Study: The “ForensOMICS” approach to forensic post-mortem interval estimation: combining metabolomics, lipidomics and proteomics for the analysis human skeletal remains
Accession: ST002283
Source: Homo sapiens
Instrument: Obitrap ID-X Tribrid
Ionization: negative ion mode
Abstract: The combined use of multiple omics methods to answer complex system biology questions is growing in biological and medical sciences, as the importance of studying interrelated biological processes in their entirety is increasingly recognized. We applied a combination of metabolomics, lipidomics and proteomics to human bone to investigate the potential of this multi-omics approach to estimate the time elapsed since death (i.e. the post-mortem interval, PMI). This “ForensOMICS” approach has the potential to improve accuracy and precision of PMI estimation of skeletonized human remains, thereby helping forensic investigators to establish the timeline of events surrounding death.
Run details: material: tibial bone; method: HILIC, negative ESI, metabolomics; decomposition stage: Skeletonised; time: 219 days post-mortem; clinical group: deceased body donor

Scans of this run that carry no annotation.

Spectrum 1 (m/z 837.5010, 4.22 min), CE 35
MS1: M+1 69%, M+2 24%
(100.933 : 648)
(115.920 : 485)
(121.165 : 70)
(134.000 : 98)
(143.035 : 82)
(158.199 : 90)
(158.974 : 999)
(181.809 : 90)
(197.066 : 86)
(265.313 : 107)
(499.933 : 117)
(560.102 : 118)
(807.338 : 134)

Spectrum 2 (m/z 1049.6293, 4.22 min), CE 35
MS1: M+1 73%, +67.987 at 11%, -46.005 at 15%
(109.894 : 21)
(114.115 : 26)
(171.940 : 28)
(177.040 : 35)
(177.845 : 34)
(266.161 : 35)
(311.672 : 38)
(322.154 : 37)
(365.160 : 55)
(423.027 : 34)
(455.188 : 39)
(498.027 : 37)
(506.437 : 33)
(509.577 : 34)
(535.877 : 37)
(540.922 : 39)
(554.240 : 46)
(671.446 : 37)
(742.051 : 42)
(961.383 : 37)
(966.398 : 38)
(1003.625 : 999)

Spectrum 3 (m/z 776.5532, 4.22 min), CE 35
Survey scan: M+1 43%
(98.137 : 30)
(110.090 : 25)
(130.087 : 73)
(142.913 : 31)
(166.202 : 39)
(168.113 : 75)
(186.124 : 97)
(239.862 : 45)
(247.779 : 44)
(249.223 : 39)
(292.943 : 41)
(377.308 : 50)
(412.294 : 45)
(425.275 : 84)
(434.373 : 306)
(452.384 : 410)
(463.235 : 56)
(482.394 : 255)
(516.528 : 48)
(614.734 : 42)
(691.535 : 999)
(730.553 : 150)

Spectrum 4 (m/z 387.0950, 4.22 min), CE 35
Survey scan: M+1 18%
(69.045 : 818)
(80.005 : 880)
(149.009 : 751)
(154.927 : 999)
(165.041 : 992)
(243.971 : 848)
(260.872 : 819)
(310.306 : 808)
(311.251 : 861)

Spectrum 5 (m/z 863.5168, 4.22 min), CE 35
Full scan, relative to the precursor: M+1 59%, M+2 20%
(94.051 : 39)
(100.933 : 686)
(101.006 : 43)
(115.920 : 571)
(116.928 : 51)
(117.093 : 58)
(118.019 : 63)
(141.029 : 55)
(158.974 : 999)
(206.006 : 63)
(312.061 : 76)
(377.837 : 70)
(528.545 : 84)
(558.764 : 74)
(576.384 : 82)
(705.809 : 76)
(729.241 : 75)

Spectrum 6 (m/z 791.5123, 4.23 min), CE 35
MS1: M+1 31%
(88.953 : 112)
(92.868 : 122)
(93.066 : 125)
(112.985 : 999)
(114.923 : 121)
(129.839 : 165)
(150.851 : 161)
(263.783 : 207)
(367.191 : 232)
(497.222 : 196)
(573.007 : 222)
(594.782 : 227)
(757.126 : 217)

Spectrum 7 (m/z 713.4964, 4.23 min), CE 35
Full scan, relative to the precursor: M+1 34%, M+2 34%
(106.985 : 51)
(107.039 : 44)
(130.087 : 98)
(147.834 : 46)
(167.124 : 45)
(186.125 : 61)
(220.791 : 49)
(416.075 : 52)
(434.377 : 366)
(452.387 : 284)
(482.398 : 147)
(677.524 : 999)
(713.502 : 521)

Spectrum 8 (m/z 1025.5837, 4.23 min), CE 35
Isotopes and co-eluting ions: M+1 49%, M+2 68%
(104.885 : 71)
(108.060 : 44)
(109.016 : 44)
(290.699 : 73)
(307.729 : 72)
(374.850 : 76)
(535.291 : 75)
(657.433 : 93)
(706.273 : 75)
(885.685 : 94)
(989.608 : 999)

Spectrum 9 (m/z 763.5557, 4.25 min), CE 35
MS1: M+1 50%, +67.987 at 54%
(90.120 : 276)
(104.120 : 332)
(112.046 : 367)
(118.983 : 359)
(162.084 : 421)
(196.079 : 520)
(442.892 : 563)
(500.995 : 583)
(604.468 : 999)
(703.536 : 604)

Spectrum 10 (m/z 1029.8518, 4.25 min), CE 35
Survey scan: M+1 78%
(104.010 : 173)
(139.092 : 254)
(213.983 : 312)
(424.936 : 340)
(428.462 : 351)
(434.373 : 475)
(452.386 : 340)
(462.342 : 317)
(691.534 : 999)
(991.608 : 371)

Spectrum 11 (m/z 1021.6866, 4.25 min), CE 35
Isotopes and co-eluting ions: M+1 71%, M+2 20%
(110.021 : 47)
(126.044 : 61)
(171.876 : 58)
(193.048 : 72)
(209.120 : 71)
(260.271 : 86)
(300.373 : 75)
(374.172 : 97)
(382.224 : 77)
(451.228 : 128)
(455.045 : 80)
(482.408 : 110)
(494.130 : 72)
(495.242 : 438)
(498.352 : 75)
(577.340 : 79)
(832.589 : 94)
(834.711 : 86)
(887.629 : 852)
(931.656 : 999)
(975.679 : 306)

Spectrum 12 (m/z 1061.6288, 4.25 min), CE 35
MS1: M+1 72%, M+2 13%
(102.010 : 22)
(104.016 : 20)
(110.881 : 23)
(112.926 : 23)
(115.901 : 22)
(120.079 : 21)
(129.159 : 25)
(134.963 : 28)
(226.223 : 31)
(285.718 : 38)
(306.797 : 32)
(346.831 : 39)
(681.956 : 36)
(848.533 : 44)
(903.522 : 46)
(1015.622 : 999)

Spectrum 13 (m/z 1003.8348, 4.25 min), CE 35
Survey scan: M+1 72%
(110.945 : 94)
(150.949 : 119)
(248.872 : 159)
(341.397 : 161)
(434.371 : 309)
(452.382 : 274)
(482.394 : 188)
(604.449 : 169)
(691.535 : 999)

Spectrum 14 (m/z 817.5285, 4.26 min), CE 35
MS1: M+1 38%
(112.985 : 999)
(122.081 : 249)
(157.887 : 309)
(181.218 : 282)
(357.102 : 291)
(803.062 : 289)

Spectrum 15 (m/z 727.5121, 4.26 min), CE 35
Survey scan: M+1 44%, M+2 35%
(130.087 : 105)
(168.114 : 63)
(186.125 : 60)
(199.182 : 34)
(282.280 : 49)
(312.266 : 30)
(351.302 : 48)
(425.278 : 80)
(434.376 : 385)
(452.387 : 506)
(482.398 : 177)
(691.435 : 20)
(691.469 : 24)
(691.540 : 999)
(727.517 : 718)

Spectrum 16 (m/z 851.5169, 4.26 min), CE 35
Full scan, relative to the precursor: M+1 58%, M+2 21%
(99.925 : 24)
(100.933 : 685)
(115.920 : 399)
(158.974 : 999)

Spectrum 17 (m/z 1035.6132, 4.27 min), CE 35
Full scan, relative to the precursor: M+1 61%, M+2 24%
(258.936 : 54)
(268.154 : 59)
(296.069 : 61)
(327.309 : 47)
(401.718 : 55)
(633.604 : 51)
(658.441 : 75)
(726.048 : 61)
(990.610 : 999)

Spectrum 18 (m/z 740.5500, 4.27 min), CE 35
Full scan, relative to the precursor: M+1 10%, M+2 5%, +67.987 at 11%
(130.087 : 65)
(168.113 : 61)
(186.123 : 42)
(434.373 : 38)
(435.377 : 96)
(436.378 : 108)
(437.381 : 72)
(441.370 : 41)
(453.387 : 125)
(454.389 : 115)
(455.391 : 96)
(460.389 : 68)
(461.392 : 92)
(479.401 : 86)
(483.396 : 63)
(484.400 : 82)
(485.402 : 50)
(692.538 : 127)
(693.542 : 103)
(694.475 : 43)
(694.544 : 999)
(704.539 : 311)

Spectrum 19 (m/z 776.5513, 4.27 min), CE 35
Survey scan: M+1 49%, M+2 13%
(130.086 : 69)
(168.113 : 72)
(186.124 : 48)
(199.180 : 22)
(282.278 : 46)
(312.264 : 36)
(351.299 : 39)
(425.275 : 56)
(434.373 : 381)
(452.383 : 375)
(482.394 : 207)
(691.534 : 999)
(730.554 : 39)

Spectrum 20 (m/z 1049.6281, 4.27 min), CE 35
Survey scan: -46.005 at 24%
(194.212 : 91)
(208.852 : 96)
(220.766 : 84)
(244.887 : 87)
(322.318 : 84)
(1003.623 : 999)

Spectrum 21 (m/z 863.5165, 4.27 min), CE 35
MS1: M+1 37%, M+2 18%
(100.933 : 817)
(110.860 : 232)
(115.920 : 468)
(117.859 : 241)
(118.989 : 261)
(135.000 : 259)
(136.035 : 257)
(158.975 : 999)
(368.784 : 434)
(515.166 : 385)
(530.857 : 362)
(542.322 : 400)
(642.962 : 368)
(752.794 : 376)

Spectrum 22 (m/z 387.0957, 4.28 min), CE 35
(89.977 : 770)
(100.933 : 840)
(104.858 : 940)
(121.126 : 935)
(141.983 : 938)
(165.040 : 999)
(281.823 : 914)
(318.830 : 959)
(352.947 : 950)

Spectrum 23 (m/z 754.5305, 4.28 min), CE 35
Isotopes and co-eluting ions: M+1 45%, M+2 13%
(130.086 : 124)
(168.113 : 129)
(186.124 : 93)
(223.905 : 50)
(243.169 : 50)
(308.294 : 52)
(357.129 : 58)
(425.273 : 95)
(435.376 : 70)
(452.383 : 68)
(460.389 : 616)
(461.393 : 61)
(478.399 : 576)
(479.402 : 80)
(508.410 : 142)
(510.953 : 52)
(549.055 : 52)
(692.538 : 205)
(717.550 : 999)
(719.558 : 412)
(735.209 : 50)
(745.144 : 54)

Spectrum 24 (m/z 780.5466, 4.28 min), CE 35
(93.988 : 128)
(115.108 : 130)
(156.124 : 205)
(185.932 : 207)
(186.098 : 198)
(194.995 : 211)
(205.254 : 195)
(208.135 : 221)
(229.841 : 246)
(316.015 : 285)
(394.782 : 222)
(437.301 : 262)
(449.142 : 229)
(476.318 : 298)
(692.533 : 281)
(717.550 : 453)
(780.543 : 999)

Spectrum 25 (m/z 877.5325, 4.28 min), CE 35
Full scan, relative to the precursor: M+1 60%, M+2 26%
(99.925 : 44)
(100.933 : 689)
(115.920 : 385)
(158.975 : 999)
(190.927 : 29)
(197.129 : 30)
(210.782 : 30)
(259.104 : 33)
(307.047 : 31)
(307.915 : 35)
(317.088 : 35)
(340.795 : 37)
(359.381 : 33)
(452.750 : 37)
(509.869 : 36)
(544.655 : 36)
(652.928 : 41)

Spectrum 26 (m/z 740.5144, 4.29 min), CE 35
(130.087 : 51)
(168.113 : 61)
(258.943 : 49)
(290.293 : 47)
(385.243 : 50)
(434.373 : 72)
(435.377 : 98)
(436.379 : 125)
(437.381 : 104)
(452.384 : 73)
(453.387 : 109)
(454.390 : 172)
(455.393 : 121)
(473.515 : 48)
(482.395 : 53)
(484.399 : 64)
(676.765 : 48)
(692.541 : 96)
(693.542 : 104)
(694.543 : 999)
(704.538 : 226)
(740.518 : 107)

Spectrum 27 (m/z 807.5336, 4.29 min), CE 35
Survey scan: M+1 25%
(112.985 : 999)
(113.988 : 105)
(120.945 : 135)
(134.880 : 128)
(162.895 : 123)
(166.039 : 131)
(183.883 : 127)
(223.028 : 140)
(231.963 : 142)
(285.990 : 142)
(338.018 : 169)
(352.833 : 155)
(460.392 : 292)
(478.398 : 379)
(502.994 : 167)
(508.412 : 236)
(585.818 : 160)
(665.758 : 150)
(717.550 : 985)
(761.419 : 192)

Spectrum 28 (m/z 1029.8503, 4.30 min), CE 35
(118.161 : 549)
(177.918 : 660)
(193.994 : 794)
(195.245 : 672)
(214.770 : 766)
(469.913 : 884)
(529.206 : 857)
(691.528 : 999)

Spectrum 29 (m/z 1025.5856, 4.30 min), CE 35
(118.037 : 409)
(153.037 : 402)
(170.972 : 392)
(262.171 : 486)
(279.233 : 437)
(989.609 : 999)

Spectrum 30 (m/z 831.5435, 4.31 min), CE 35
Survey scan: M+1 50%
(96.959 : 60)
(103.947 : 30)
(112.985 : 999)
(128.162 : 27)
(139.006 : 245)
(152.877 : 37)
(508.408 : 39)
(606.198 : 41)
(717.547 : 108)
(759.019 : 41)
(831.540 : 48)

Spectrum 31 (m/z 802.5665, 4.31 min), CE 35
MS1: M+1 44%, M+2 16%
(115.920 : 23)
(130.086 : 88)
(139.184 : 24)
(143.906 : 26)
(168.113 : 92)
(186.123 : 54)
(197.069 : 33)
(206.008 : 29)
(236.036 : 29)
(243.169 : 42)
(280.698 : 31)
(308.292 : 40)
(346.247 : 31)
(377.316 : 46)
(381.378 : 31)
(425.275 : 67)
(460.388 : 330)
(478.398 : 417)
(508.409 : 197)
(687.703 : 32)
(698.238 : 40)
(717.550 : 999)

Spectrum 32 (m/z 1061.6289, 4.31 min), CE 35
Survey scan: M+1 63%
(104.100 : 50)
(108.977 : 60)
(125.037 : 66)
(139.141 : 62)
(234.814 : 102)
(325.066 : 83)
(369.102 : 91)
(394.009 : 99)
(456.761 : 89)
(683.446 : 133)
(886.839 : 122)
(1015.622 : 999)
(1053.218 : 115)

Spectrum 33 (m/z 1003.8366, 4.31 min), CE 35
(139.076 : 657)
(163.086 : 799)
(171.093 : 743)
(206.006 : 689)
(208.169 : 659)
(223.148 : 937)
(289.744 : 969)
(334.362 : 911)
(504.515 : 929)
(507.367 : 918)
(528.135 : 849)
(656.123 : 999)

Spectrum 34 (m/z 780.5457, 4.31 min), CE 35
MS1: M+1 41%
(95.030 : 30)
(105.935 : 35)
(129.157 : 31)
(161.193 : 40)
(168.113 : 64)
(241.216 : 104)
(259.757 : 52)
(309.942 : 59)
(331.119 : 47)
(368.676 : 51)
(425.277 : 74)
(434.373 : 323)
(452.383 : 273)
(482.394 : 148)
(506.373 : 62)
(652.222 : 59)
(691.535 : 999)
(708.775 : 63)
(718.554 : 146)

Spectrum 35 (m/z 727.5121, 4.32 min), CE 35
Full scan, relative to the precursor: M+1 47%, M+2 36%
(130.087 : 93)
(168.114 : 85)
(186.125 : 67)
(199.182 : 24)
(243.172 : 26)
(282.280 : 48)
(312.266 : 40)
(351.302 : 54)
(425.278 : 70)
(434.376 : 409)
(452.387 : 438)
(482.398 : 166)
(691.433 : 23)
(691.540 : 999)
(727.517 : 659)

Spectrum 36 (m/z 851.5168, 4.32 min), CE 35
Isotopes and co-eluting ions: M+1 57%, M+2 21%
(99.925 : 27)
(100.933 : 789)
(115.920 : 440)
(158.975 : 999)

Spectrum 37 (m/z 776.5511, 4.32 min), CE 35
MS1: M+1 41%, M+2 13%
(130.086 : 71)
(168.113 : 45)
(186.123 : 52)
(282.278 : 42)
(312.265 : 25)
(351.300 : 23)
(425.273 : 43)
(434.373 : 343)
(452.383 : 355)
(457.711 : 22)
(482.394 : 249)
(484.145 : 21)
(487.410 : 24)
(615.641 : 22)
(638.242 : 22)
(684.349 : 27)
(691.534 : 999)
(730.551 : 31)

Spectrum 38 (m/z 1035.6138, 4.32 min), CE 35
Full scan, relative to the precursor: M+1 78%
(115.874 : 178)
(137.843 : 208)
(160.809 : 268)
(194.895 : 256)
(364.127 : 314)
(431.072 : 353)
(627.850 : 311)
(657.664 : 378)
(812.117 : 343)
(915.914 : 303)
(990.610 : 999)

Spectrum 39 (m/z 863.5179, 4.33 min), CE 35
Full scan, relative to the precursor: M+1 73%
(98.948 : 168)
(100.933 : 999)
(104.903 : 192)
(115.920 : 564)
(122.888 : 249)
(144.923 : 625)
(153.948 : 232)
(158.974 : 540)
(296.257 : 361)
(484.957 : 330)

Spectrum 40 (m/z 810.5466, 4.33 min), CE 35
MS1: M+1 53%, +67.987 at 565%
(94.010 : 23)
(96.969 : 85)
(98.949 : 26)
(102.040 : 28)
(102.120 : 30)
(119.031 : 33)
(247.235 : 40)
(286.769 : 52)
(300.294 : 47)
(467.404 : 46)
(569.229 : 52)
(648.493 : 254)
(810.546 : 999)

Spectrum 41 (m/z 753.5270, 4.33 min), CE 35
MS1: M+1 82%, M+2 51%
(130.086 : 82)
(168.113 : 72)
(186.124 : 55)
(199.180 : 26)
(308.294 : 42)
(312.264 : 31)
(377.315 : 43)
(425.275 : 71)
(460.388 : 399)
(478.399 : 405)
(490.399 : 21)
(508.409 : 153)
(717.550 : 999)
(753.527 : 641)

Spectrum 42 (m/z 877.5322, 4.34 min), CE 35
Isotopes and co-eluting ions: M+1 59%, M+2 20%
(99.925 : 38)
(100.933 : 712)
(115.920 : 406)
(116.928 : 20)
(158.975 : 999)

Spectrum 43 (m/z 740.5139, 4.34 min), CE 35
(104.871 : 53)
(191.918 : 78)
(196.947 : 88)
(383.834 : 80)
(539.356 : 86)
(547.356 : 93)
(686.293 : 118)
(692.537 : 145)
(694.543 : 999)
(697.859 : 106)
(702.442 : 97)
(704.536 : 287)
(740.516 : 121)

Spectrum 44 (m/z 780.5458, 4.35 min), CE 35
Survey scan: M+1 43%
(106.071 : 160)
(110.863 : 159)
(110.908 : 166)
(113.036 : 170)
(154.852 : 197)
(168.100 : 205)
(241.765 : 233)
(360.337 : 254)
(393.089 : 300)
(403.744 : 276)
(453.387 : 332)
(532.027 : 255)
(692.538 : 999)

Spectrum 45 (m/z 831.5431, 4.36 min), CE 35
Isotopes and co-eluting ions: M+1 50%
(96.959 : 21)
(112.985 : 999)
(137.093 : 23)
(139.006 : 116)
(189.774 : 26)
(194.894 : 26)
(251.313 : 28)
(253.900 : 25)
(283.860 : 27)
(385.792 : 33)
(425.745 : 30)
(429.725 : 27)
(700.764 : 32)
(717.550 : 165)
(760.323 : 30)
(831.545 : 47)

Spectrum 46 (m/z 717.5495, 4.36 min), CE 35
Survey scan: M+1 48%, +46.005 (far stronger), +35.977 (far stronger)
(104.953 : 209)
(131.060 : 238)
(145.832 : 214)
(323.661 : 220)
(329.841 : 227)
(369.908 : 221)
(430.807 : 212)
(460.392 : 479)
(478.402 : 775)
(715.731 : 234)
(717.555 : 999)

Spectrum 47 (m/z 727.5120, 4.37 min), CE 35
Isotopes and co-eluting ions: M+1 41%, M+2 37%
(112.985 : 21)
(130.088 : 107)
(168.115 : 92)
(181.098 : 22)
(186.125 : 78)
(199.182 : 45)
(225.161 : 21)
(243.172 : 37)
(282.281 : 72)
(312.266 : 37)
(351.303 : 41)
(425.279 : 56)
(434.376 : 386)
(448.390 : 25)
(452.387 : 385)
(482.398 : 157)
(691.540 : 999)
(727.517 : 631)

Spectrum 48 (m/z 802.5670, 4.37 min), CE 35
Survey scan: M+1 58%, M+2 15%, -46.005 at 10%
(130.086 : 62)
(140.071 : 25)
(144.871 : 22)
(153.018 : 22)
(168.113 : 68)
(186.123 : 41)
(214.823 : 23)
(226.748 : 26)
(371.712 : 28)
(425.274 : 70)
(460.388 : 338)
(478.399 : 306)
(508.409 : 236)
(565.159 : 31)
(604.750 : 33)
(717.550 : 999)

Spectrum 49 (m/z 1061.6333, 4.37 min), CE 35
(119.907 : 153)
(130.095 : 200)
(140.187 : 173)
(152.843 : 158)
(358.252 : 269)
(390.156 : 318)
(653.002 : 250)
(821.618 : 284)
(1015.628 : 999)

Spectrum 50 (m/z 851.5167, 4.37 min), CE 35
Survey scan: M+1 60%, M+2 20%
(93.019 : 20)
(100.933 : 677)
(115.068 : 31)
(115.920 : 539)
(116.928 : 35)
(133.026 : 25)
(133.848 : 31)
(158.974 : 999)
(214.131 : 37)
(235.137 : 43)
(241.215 : 37)
(304.294 : 42)
(397.118 : 40)
(500.109 : 40)
(821.834 : 51)

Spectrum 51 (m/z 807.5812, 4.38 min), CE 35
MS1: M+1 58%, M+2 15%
(89.023 : 48)
(101.912 : 58)
(112.985 : 112)
(113.925 : 78)
(173.191 : 109)
(223.000 : 121)
(251.284 : 120)
(355.066 : 119)
(398.010 : 112)
(460.389 : 356)
(475.120 : 118)
(478.399 : 400)
(594.609 : 138)
(717.551 : 999)
(761.420 : 237)

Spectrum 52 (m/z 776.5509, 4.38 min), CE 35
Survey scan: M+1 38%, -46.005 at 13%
(100.995 : 59)
(129.105 : 49)
(130.086 : 89)
(169.811 : 68)
(226.134 : 64)
(288.937 : 63)
(390.426 : 74)
(434.373 : 335)
(449.449 : 75)
(452.383 : 314)
(482.394 : 267)
(505.415 : 86)
(532.474 : 73)
(560.107 : 72)
(577.786 : 77)
(640.321 : 97)
(673.215 : 84)
(691.534 : 999)
(730.552 : 173)

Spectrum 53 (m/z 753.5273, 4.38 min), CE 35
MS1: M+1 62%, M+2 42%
(130.086 : 81)
(168.113 : 70)
(186.123 : 53)
(199.180 : 25)
(243.169 : 21)
(308.294 : 36)
(312.264 : 36)
(377.315 : 45)
(425.274 : 79)
(460.388 : 448)
(478.399 : 476)
(508.409 : 156)
(717.550 : 999)
(753.527 : 689)

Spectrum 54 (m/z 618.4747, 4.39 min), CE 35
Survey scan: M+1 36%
(165.074 : 39)
(180.833 : 39)
(191.798 : 37)
(214.105 : 40)
(333.209 : 58)
(482.294 : 58)
(572.341 : 85)
(618.475 : 999)

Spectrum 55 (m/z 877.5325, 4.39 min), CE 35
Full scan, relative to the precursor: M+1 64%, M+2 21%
(99.925 : 33)
(100.933 : 584)
(115.920 : 594)
(158.974 : 999)
(210.250 : 20)
(453.658 : 20)
(522.659 : 21)
(619.292 : 20)
(801.487 : 25)

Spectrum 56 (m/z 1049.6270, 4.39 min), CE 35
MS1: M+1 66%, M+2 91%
(118.835 : 98)
(128.136 : 90)
(159.104 : 102)
(221.032 : 144)
(235.129 : 135)
(309.804 : 127)
(449.668 : 152)
(667.005 : 133)
(763.195 : 157)
(772.182 : 137)
(967.934 : 139)
(1003.623 : 999)

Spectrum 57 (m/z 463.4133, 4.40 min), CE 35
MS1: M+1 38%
(71.013 : 271)
(197.154 : 143)
(199.169 : 160)
(225.185 : 304)
(239.096 : 142)
(273.273 : 150)
(308.159 : 138)
(335.805 : 137)
(406.080 : 146)
(457.985 : 144)
(463.413 : 999)

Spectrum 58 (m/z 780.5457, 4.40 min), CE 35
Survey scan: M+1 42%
(116.058 : 96)
(117.873 : 106)
(120.856 : 103)
(161.914 : 129)
(174.975 : 140)
(181.964 : 154)
(205.762 : 138)
(213.816 : 166)
(460.389 : 182)
(466.012 : 162)
(717.550 : 603)
(720.537 : 247)
(744.567 : 180)
(780.545 : 999)

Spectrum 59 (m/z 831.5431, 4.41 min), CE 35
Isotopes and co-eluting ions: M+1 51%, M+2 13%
(112.985 : 999)
(139.070 : 49)
(208.254 : 70)
(273.009 : 57)
(382.264 : 61)
(625.024 : 70)
(717.552 : 124)
(831.538 : 74)

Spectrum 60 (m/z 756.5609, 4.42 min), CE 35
(100.079 : 26)
(106.028 : 28)
(108.123 : 23)
(113.024 : 67)
(130.087 : 47)
(143.943 : 31)
(175.164 : 38)
(212.986 : 37)
(305.807 : 42)
(425.094 : 52)
(460.386 : 77)
(461.392 : 150)
(478.401 : 55)
(479.403 : 183)
(480.774 : 54)
(508.408 : 71)
(509.413 : 69)
(580.527 : 54)
(587.122 : 56)
(718.554 : 576)
(756.555 : 999)

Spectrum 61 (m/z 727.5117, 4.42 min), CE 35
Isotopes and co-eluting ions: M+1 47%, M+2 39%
(112.985 : 93)
(130.087 : 112)
(131.875 : 43)
(133.072 : 42)
(168.114 : 58)
(208.897 : 42)
(282.280 : 55)
(301.215 : 47)
(425.279 : 52)
(434.376 : 319)
(452.387 : 414)
(466.403 : 53)
(482.396 : 84)
(531.341 : 50)
(536.236 : 45)
(669.965 : 45)
(691.540 : 999)
(727.517 : 718)

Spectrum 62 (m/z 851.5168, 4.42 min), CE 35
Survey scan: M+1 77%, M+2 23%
(91.044 : 50)
(100.933 : 619)
(115.920 : 366)
(119.994 : 67)
(127.864 : 75)
(156.837 : 80)
(158.974 : 999)
(184.905 : 89)
(204.823 : 106)
(414.320 : 104)
(437.054 : 97)
(458.701 : 104)
(464.671 : 106)
(471.060 : 118)
(501.547 : 95)
(538.322 : 118)
(566.409 : 100)
(630.564 : 119)
(699.827 : 108)

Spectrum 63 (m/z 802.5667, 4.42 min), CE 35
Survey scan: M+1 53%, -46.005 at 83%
(98.089 : 33)
(99.078 : 34)
(99.106 : 34)
(101.875 : 41)
(130.086 : 70)
(183.808 : 56)
(228.287 : 63)
(333.065 : 53)
(356.252 : 60)
(460.389 : 266)
(478.400 : 413)
(508.408 : 124)
(541.274 : 70)
(711.528 : 86)
(717.551 : 999)
(777.125 : 73)
